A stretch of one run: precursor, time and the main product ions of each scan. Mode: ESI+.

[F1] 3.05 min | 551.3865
strong (>30%): 301.1914 426.2756
medium (5-30%): 300.1837 302.1947 427.2789
weak (<5%): 122.0947 126.0906 136.1111 166.0861 180.1013 299.1776 303.1752 425.2654 428.2840 549.3406

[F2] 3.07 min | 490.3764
strong (>30%): 273.2216 383.2949 412.3212 430.3314
medium (5-30%): 121.0643 161.0962 161.1324 165.0911 178.1229 255.2113 274.2254 384.2981 413.3242 431.3353 472.3431
weak (<5%): 147.1165 256.2151 473.3455

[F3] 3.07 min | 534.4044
strong (>30%): 299.2369 474.3576
medium (5-30%): 161.0947 165.0936 255.2085 281.2240 300.2417 317.2479 318.2510 427.3190 428.3248 456.3453 457.3520 475.3611 516.3685
weak (<5%): 147.1180 156.0990 161.1317

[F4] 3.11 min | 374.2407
strong (>30%): 235.1258 249.1397 250.1478
medium (5-30%): 206.0931 220.1005 221.1090 222.1106 236.1277 251.1489
weak (<5%): 152.0588 171.0997 177.0582 178.0548 234.1140 246.9234 247.9291 251.9389 287.1347

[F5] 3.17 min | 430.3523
strong (>30%): 412.3214
medium (5-30%): 112.0740 271.2095 413.3244 414.3358
weak (<5%): 84.0786 121.0663 124.1099 142.1249 159.1169 161.1309 173.1353 199.1426 272.2074 273.2236 337.2571 394.3141 412.2514

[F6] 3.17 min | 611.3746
strong (>30%): 150.0920 168.1017 180.1016 275.1760 293.1873
medium (5-30%): 108.0849 120.0778 148.0461 166.0884 169.1074 177.0533 187.0466 194.0856 276.1809 287.1358 294.1899 305.1531 337.0708

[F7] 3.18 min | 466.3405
strong (>30%): 158.0811 199.1476 209.1325 213.1643 227.1460 319.2439 337.2513 412.2845
medium (5-30%): 159.1166 185.1325 201.1630 211.1519 225.1660 227.1781 229.1581 241.1933 338.2553 413.2864

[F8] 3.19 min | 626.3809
strong (>30%): 623.0322
medium (5-30%): 339.2701 414.2996 540.0069 541.0103 559.0179 622.0292 624.0341
weak (<5%): 321.2576 351.9631 393.9745 415.3033 432.3053 456.9912 476.9968 477.9964 478.9931 542.0137

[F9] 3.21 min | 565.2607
strong (>30%): 247.0774 265.0867 291.0665
medium (5-30%): 121.0634 171.0449 219.0767 237.0895 248.0802 263.0721 266.0898 292.0691 402.1711
weak (<5%): 119.0481 147.0455 164.0740 223.0703 264.0693 563.3598

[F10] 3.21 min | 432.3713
strong (>30%): 414.3348
medium (5-30%): 112.0752 147.1192 161.1324 255.2146 271.2023 273.2205 412.3220 413.3277 415.3406 430.3361
weak (<5%): 145.1008 159.1198 163.1103 173.1300 199.1424 269.1846 272.2048

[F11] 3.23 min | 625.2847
strong (>30%): 622.0291 623.0319
medium (5-30%): 307.0973 325.1081 351.0863 477.9900 540.0073 558.0165
weak (<5%): 201.0546 293.0817 326.1104 331.9558 393.9727 413.9798 415.9731 455.9893 475.9946 541.0078

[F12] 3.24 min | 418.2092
strong (>30%): 244.0966 289.1299
medium (5-30%): 130.0642 131.0696 171.1134 245.1009 290.1316
weak (<5%): 107.0873 159.1185 187.0775 197.1335 213.1603 274.0999 295.1491 298.1645 339.2204 399.3381 416.3481

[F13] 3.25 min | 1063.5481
strong (>30%): 445.2958
medium (5-30%): 145.0492 163.0605 295.1031 313.2145 325.1126 331.2287 409.2741 427.2847 446.2994 607.3480
weak (<5%): 127.0408 241.0778 259.0772 295.2068 332.2346 447.3036 608.3567

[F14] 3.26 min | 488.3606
strong (>30%): 135.0794 161.1352 255.2117 271.2031 273.2202 410.2997 412.3211 428.3184
medium (5-30%): 107.0857 147.0825 149.0919 161.0914 165.0923 272.2115 381.2803 382.2785 429.3185 470.3256

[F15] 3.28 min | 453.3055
strong (>30%): 123.0408 159.0870 174.1350 180.1023 199.1476 209.0834 267.1242 351.2558 352.2551 375.2531 416.1467 434.1699
medium (5-30%): 95.0903 126.0932 159.1161 167.0929 193.0874 349.0749

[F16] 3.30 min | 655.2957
strong (>30%): 325.1063 351.0847
medium (5-30%): 121.0632 177.0555 194.0807 201.0580 233.0637 267.1163 293.0864 294.0869 307.0966 308.0686 308.0959 326.1100 352.0637 352.0929 475.3368 492.2126

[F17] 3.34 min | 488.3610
strong (>30%): 271.2067 381.2793 410.3060 428.3163 429.3189
medium (5-30%): 161.0968 161.1322 165.0905 178.1224 255.2107 272.2093 273.2213 382.2825 383.2913 411.3080 412.3222 430.3306 470.3269

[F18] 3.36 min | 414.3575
strong (>30%): 157.1018 253.1964 271.2065 396.3272
medium (5-30%): 109.1002 114.0920 121.1003 124.1100 126.1277 147.1162 159.1169 171.1180 175.1106 197.1317 211.1520 254.1996 272.2114 397.3305

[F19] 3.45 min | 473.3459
strong (>30%): 273.2214 385.3112 414.3376
medium (5-30%): 131.0845 149.0959 161.1318 163.1133 255.2109 274.2253 386.3143 396.3260 415.3412 456.3474
weak (<5%): 140.1069 147.1165 162.1307 256.2138 397.3139

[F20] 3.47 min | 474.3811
strong (>30%): 161.1324 273.2216 414.3369
medium (5-30%): 131.0852 147.1164 149.0965 159.1153 162.1305 163.1117 255.2113 256.2153 274.2242 385.3105 386.3126 396.3267 415.3403 456.3475
weak (<5%): 140.1067

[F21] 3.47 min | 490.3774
strong (>30%): 255.2109 273.2217 412.3219 430.3320
medium (5-30%): 121.0652 161.0964 161.1320 178.1222 256.2152 274.2265 383.2948 384.2981 413.3250 431.3354 472.3426
weak (<5%): 147.1162 165.0916 432.3387

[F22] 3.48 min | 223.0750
strong (>30%): 169.0341 191.0013 207.0319 209.0124
medium (5-30%): 133.0108 151.0239 171.0115 192.0008 193.0007 196.9736 198.9931 208.0318 210.0113 211.0084 214.9854
weak (<5%): 189.0203 213.0039 217.0012

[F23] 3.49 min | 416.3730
strong (>30%): 161.1326 255.2113 273.2220 398.3423
medium (5-30%): 114.0906 124.1116 126.1269 135.1161 145.1004 147.1166 159.1172 162.1362 163.1123 173.1336 199.1476 256.2148 274.2250 399.3448

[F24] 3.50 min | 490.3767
strong (>30%): 255.2115 273.2215 383.2961 412.3213 430.3316 431.3354
medium (5-30%): 121.0644 161.0957 161.1325 165.0909 178.1218 256.2140 274.2254 384.2986 413.3218 472.3431 473.3444
weak (<5%): 147.1171

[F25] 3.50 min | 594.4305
strong (>30%): 304.1406 306.1547
medium (5-30%): 84.0809 93.0685 95.0863 107.0858 119.0835 121.1027 135.1157 144.1027 145.0998 180.1031 203.1823 288.1452 305.1438 307.1609 468.2684 471.2860

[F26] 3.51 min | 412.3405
strong (>30%): 149.1348 161.1324 255.2154 269.1913 273.2214 394.3101 398.3416
medium (5-30%): 84.0811 114.0893 124.1100 126.1264 147.1116 159.0833 159.1154 270.1931 288.0200 395.3157 410.3053

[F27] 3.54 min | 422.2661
strong (>30%): 130.0643 180.1031
medium (5-30%): 108.0813 131.0684 150.0936 168.1025 293.1859
weak (<5%): 126.0908 134.0963 169.1086 181.1010 227.1828 235.1304 249.0958 275.1766 294.1919 295.1456 385.3075

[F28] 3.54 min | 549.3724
strong (>30%): 299.1776 300.1844 424.2600
medium (5-30%): 126.0932 173.1311 180.0964 257.1643 258.1448 259.1574 285.1585 301.1688 394.1747 406.2468 425.2681 426.2682 494.0052 546.3016 547.3631

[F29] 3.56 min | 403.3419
strong (>30%): 400.3579 401.3606
medium (5-30%): 143.0873 145.1012 147.1203 173.1324 175.1506 185.1311 197.1325 213.1645 215.1783 227.1748 239.1842 253.2010 385.3104
weak (<5%): 133.0992 171.1163 255.2123

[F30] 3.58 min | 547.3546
strong (>30%): 255.1501 422.2437
medium (5-30%): 256.1526 423.2472
weak (<5%): 243.1498 257.1627 271.1449 362.2247 363.2257 404.2312 424.2495

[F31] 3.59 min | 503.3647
strong (>30%): 255.1862 256.1921
medium (5-30%): 257.1983 273.2225 379.2647 380.2657 444.3095
weak (<5%): 149.0957 193.0843 229.1635 241.1705 254.1789 256.1211 378.2462 379.2252 381.2711 445.2449 486.3082

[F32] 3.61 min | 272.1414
strong (>30%): 135.0426 143.0502 201.0555
medium (5-30%): 103.0375 105.0303 115.0539 116.0553 144.0494 145.0932 147.0364 159.0477 171.0437 172.0444 173.0570 202.0597 212.1351 254.2435
weak (<5%): 136.0495

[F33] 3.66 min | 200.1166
strong (>30%): 109.0508
medium (5-30%): 80.0486 106.0654 107.0700 108.0447 110.0528 165.0712 185.0824 198.0892
weak (<5%): 91.0549 128.9514 143.0734 144.0853 155.0660 167.0760 168.0607 168.0828 186.0788

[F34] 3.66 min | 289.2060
strong (>30%): 213.1045 228.1258 243.1477 257.1682 258.1719 259.1458
medium (5-30%): 138.0945 184.0995 199.0890 200.0923 214.1083 229.1347 230.1320 231.1518 242.1463 244.1517 245.1390 259.1746

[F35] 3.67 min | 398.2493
strong (>30%): 257.2102
medium (5-30%): 109.1031 115.9599 116.9724 131.9563 133.9707 177.9830 191.0773 226.1866 226.2169 247.9330 258.2137 331.9635 337.2079 351.1525 357.2314 373.9681 398.2517

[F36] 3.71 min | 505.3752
strong (>30%): 255.1867 256.1926
medium (5-30%): 257.1986 380.2721 381.2779 382.2830 503.3380
weak (<5%): 109.1011 149.0961 161.1345 171.1158 179.0720 227.1622 241.1704 255.0728 334.1906 379.2580 503.2910

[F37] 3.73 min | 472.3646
strong (>30%): 271.2055 412.3235
medium (5-30%): 105.0725 135.1215 145.1020 149.0962 161.1343 162.1282 163.1152 175.1085 253.1999 272.2091 383.2982 394.3084 395.3184 413.3217 414.3330 454.3326

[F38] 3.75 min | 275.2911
strong (>30%): 106.0835 230.2492 256.2627
medium (5-30%): 88.0758 102.0905 109.0604 137.0591 203.9399 212.2382 231.2501 257.2662
weak (<5%): 79.0533 89.0804 138.0631

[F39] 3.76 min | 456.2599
strong (>30%): 149.0952 303.1963
medium (5-30%): 95.0861 119.0867 135.0757 147.0793 147.1175 148.0835 159.0822 161.0959 161.1304 163.1100 165.0918 175.1101 187.1126 257.1893 285.1829 304.1975

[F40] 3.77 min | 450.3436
strong (>30%): 158.0810 161.1328 201.1646 215.1802 321.2573 339.2670 414.3001
medium (5-30%): 147.1158 149.1309 159.1179 175.1478 177.1263 185.1327 187.1473 189.1628 213.1619 340.2707 415.3041

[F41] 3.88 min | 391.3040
strong (>30%): 201.1636 215.1798 327.2698 355.2630
medium (5-30%): 107.0834 119.0850 133.1017 145.1009 147.1167 159.1166 161.1320 187.1502 199.1482 211.1469 213.1643 216.1824 261.1871 309.2574

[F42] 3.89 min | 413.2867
strong (>30%): 95.0872 105.0678 107.0823 121.1013 131.0844 135.1158 147.1178 159.1204 161.1337 173.1368 175.1473 199.1497 201.1682 215.1783 217.1656 225.1640 229.1595 321.2539

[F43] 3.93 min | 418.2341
strong (>30%): 130.0646 229.1326 289.1540 301.1571
medium (5-30%): 105.0677 107.0852 121.0993 137.1307 145.1022 147.1181 161.1320 175.1457 187.1558 255.2080 273.1628 273.2211 290.1573 416.3594

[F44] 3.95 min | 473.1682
strong (>30%): 93.0688 135.1138 145.1011 173.1335 177.1628 187.1475 201.1646 203.1792 205.1587 219.1745 407.3308
medium (5-30%): 95.0836 123.1195 133.1020 161.1355 185.1304 361.1307 408.3377

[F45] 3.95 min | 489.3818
strong (>30%): 187.1479 189.1643 201.1628 205.1588 219.1744 407.3300
medium (5-30%): 121.1014 145.1014 159.1169 161.1295 163.1112 175.1493 177.1632 191.1786 203.1792 206.1637 207.1740 425.3394

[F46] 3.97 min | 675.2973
strong (>30%): 555.1909 644.2464 645.2283 660.2469 661.2529
medium (5-30%): 445.1909 513.1990 557.1935 573.1982 574.1975 575.1832 591.2169 617.2383 618.2509 643.2512 646.2538 657.2572 662.2547

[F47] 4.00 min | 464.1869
strong (>30%): 256.1259 270.1428 282.1400 296.1570
medium (5-30%): 133.0733 177.1652 201.0793 242.1105 254.1087 255.1209 257.1291 268.1275 271.1519 297.1678 298.1675 300.1544 386.1832 387.1930

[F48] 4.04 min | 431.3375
strong (>30%): 133.0651 253.1960 271.2058
medium (5-30%): 107.0854 119.0868 134.0674 145.1013 147.1187 159.1161 173.1330 185.1288 197.1329 199.1498 273.2226 281.2234 289.2174 395.3035 413.3125

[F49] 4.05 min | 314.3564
strong (>30%): 174.1862 186.2224
medium (5-30%): 159.0903 174.1279 191.0544 254.2510 271.2169 298.2714

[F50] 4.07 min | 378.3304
strong (>30%): 305.2954 332.3069
medium (5-30%): 95.0574 204.9795 232.0892 306.2993 317.3072 333.3056 334.3167
weak (<5%): 133.0728 149.0946 171.1103 240.2697 247.9290 269.0834 313.2066 331.2168 357.2276

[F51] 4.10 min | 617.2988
strong (>30%): 283.0220 335.2597 540.0061
medium (5-30%): 95.0776 159.1169 180.1047 203.0544 284.0187 335.2283 336.2575 413.9725 455.9862 475.9898 477.9819 558.0101
weak (<5%): 81.0729 188.0184 265.0092

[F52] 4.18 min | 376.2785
strong (>30%): 209.1297 275.1759 292.2032 293.1880 302.1877
medium (5-30%): 121.0998 125.0700 126.0542 147.1185 161.1335 208.1451 210.1172 218.1298 219.1147 276.1798 303.1900 357.2796 358.2504

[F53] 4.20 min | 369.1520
strong (>30%): 145.0285 177.0560
medium (5-30%): 117.0331 136.0530 137.0594 146.0343 149.0610 151.0736 161.0604 175.0765 178.0574 221.0625 225.0922 253.0858 285.1136
weak (<5%): 162.0663 219.0629 254.0918

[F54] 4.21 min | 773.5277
strong (>30%): 398.2461
medium (5-30%): 112.0805 159.0809 180.1022 197.1350 283.2456 398.2031 399.2490 400.2564 449.2618 622.0231
weak (<5%): 169.1041 273.0077 293.1422 358.2870 455.2191

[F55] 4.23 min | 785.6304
strong (>30%): 357.2795 358.2871
medium (5-30%): 135.1155 175.1521 221.1528 235.1705 247.1704 261.1891 339.2702 375.2883 391.1184 398.2391 415.2813 416.2897
weak (<5%): 147.1156 161.1355 321.2645 326.2616

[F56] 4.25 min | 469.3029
strong (>30%): 97.0283 127.0394 135.1162 307.2275
medium (5-30%): 93.0705 95.0837 105.0706 109.0999 119.0850 121.1020 131.0822 145.1000 147.1190 149.1310 159.1169 173.1362 215.1795 233.1895

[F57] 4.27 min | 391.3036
strong (>30%): 145.1013 309.2585 355.2646
medium (5-30%): 133.1014 147.1175 149.1323 159.1170 161.1323 185.1324 187.1479 199.1494 201.1649 213.1648 215.1805 227.1798 245.1553 310.2621 337.2553

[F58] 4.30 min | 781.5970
strong (>30%): 309.2598 355.2639 373.2741 391.2855
medium (5-30%): 145.0997 310.2623 311.2679 319.2452 337.2540 338.2582 356.2702 374.2820 392.2913 393.2608
weak (<5%): 245.1498 255.1752 259.1717 357.2741

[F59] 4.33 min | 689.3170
strong (>30%): 602.0259 657.2606 658.2609 659.2645 671.2797 672.2729
medium (5-30%): 183.1171 209.1482 524.1678 540.0125 556.1982 557.2028 622.0245 630.2333 637.1678 649.9932 660.2661 674.2609

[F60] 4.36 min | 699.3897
strong (>30%): 537.3066 538.3076
medium (5-30%): 259.0760 277.1375 347.0964 358.1631 358.6685 365.0944 421.1349 539.3199 622.0063 696.3494

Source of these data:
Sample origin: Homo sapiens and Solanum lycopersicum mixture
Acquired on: maXis
Preparation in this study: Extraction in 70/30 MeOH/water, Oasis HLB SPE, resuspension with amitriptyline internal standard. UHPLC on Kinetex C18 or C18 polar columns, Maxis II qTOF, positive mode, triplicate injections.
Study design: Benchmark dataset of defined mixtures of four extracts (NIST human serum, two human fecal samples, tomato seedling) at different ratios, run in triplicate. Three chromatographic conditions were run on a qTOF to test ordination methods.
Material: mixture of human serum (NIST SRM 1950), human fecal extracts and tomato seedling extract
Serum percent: 25
Extract: 70/30 methanol/water, SPE Oasis HLB
Project: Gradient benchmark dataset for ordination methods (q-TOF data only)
